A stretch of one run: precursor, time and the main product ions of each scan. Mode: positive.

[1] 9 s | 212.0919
m/z (Th),int
80.050,44.6
81.034,45.8
88.076,100.0
93.070,40.7
95.086,59.6
111.044,68.3
127.039,41.0
133.101,39.9
134.060,65.1
148.076,70.8
149.071,42.1
185.071,39.3
194.081,87.4
212.092,92.9

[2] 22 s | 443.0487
m/z (Th),int
174.969,34.4
186.969,11.8
198.969,23.0
210.969,17.5
216.980,9.3
228.980,7.9
234.990,7.9
277.001,100.0
278.004,12.2
289.001,6.0
337.022,11.2
397.043,11.5

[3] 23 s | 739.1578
m/z (Th),int
174.969,7.9
178.108,6.5
198.969,13.6
199.864,6.9
228.980,10.7
277.001,100.0
278.005,13.6
295.012,7.3
319.011,7.0
337.022,14.0
397.043,19.0
397.133,8.7
521.016,9.2
651.075,7.4

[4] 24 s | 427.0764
m/z (Th),int
98.975,8.3
143.002,6.4
158.997,15.8
170.997,30.2
185.012,9.2
189.007,11.6
201.007,9.3
219.018,14.6
237.028,4.6
261.028,100.0
262.032,9.5
279.039,67.6
280.043,5.9
321.050,26.7

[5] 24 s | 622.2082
m/z (Th),int
104.107,25.1
221.019,34.3
280.092,100.0
281.096,7.3

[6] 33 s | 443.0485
m/z (Th),int
174.969,32.1
186.969,12.9
198.969,25.2
210.969,12.7
216.980,9.6
228.980,5.6
233.982,7.6
234.990,12.2
277.001,100.0
278.003,8.8
279.001,5.1
337.022,12.6
389.170,5.1
397.043,17.4

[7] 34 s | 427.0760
m/z (Th),int
98.976,7.6
158.996,14.7
170.997,22.4
185.012,7.8
189.007,9.3
194.997,7.0
201.007,10.8
219.018,13.2
237.029,7.9
261.028,100.0
262.032,9.2
279.039,81.4
280.042,8.9
321.049,37.3

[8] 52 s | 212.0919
m/z (Th),int
67.055,55.0
81.034,93.9
85.028,47.0
88.076,56.4
95.086,66.3
111.044,57.1
134.060,65.1
149.071,44.3
166.087,62.7
185.071,45.8
194.081,100.0
195.076,56.4
195.101,44.1
212.092,98.7

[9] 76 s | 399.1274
m/z (Th),int
58.929,5.0
59.010,5.5
61.975,4.8
70.066,15.9
91.061,5.6
112.010,5.4
133.862,6.4
140.068,9.7
176.135,6.1
337.725,7.7
395.862,5.9
399.128,100.0

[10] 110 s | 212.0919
m/z (Th),int
83.022,46.9
84.960,66.5
85.029,44.5
88.076,100.0
95.086,75.9
99.044,44.5
107.086,44.5
109.065,48.7
109.101,62.0
134.060,69.2
185.071,52.8
194.081,61.2
195.113,40.6
212.092,62.4

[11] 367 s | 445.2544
m/z (Th),int
55.004,6.3
57.070,4.7
90.977,36.4
91.890,10.7
275.822,5.7
277.253,6.0
358.708,6.8
377.267,100.0
378.269,22.0

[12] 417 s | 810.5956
m/z (Th),int
86.097,23.4
125.000,4.4
146.982,8.9
184.074,100.0
185.077,5.0
264.269,11.3

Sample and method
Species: Homo sapiens
Acquired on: Q Exactive
Material: human milk
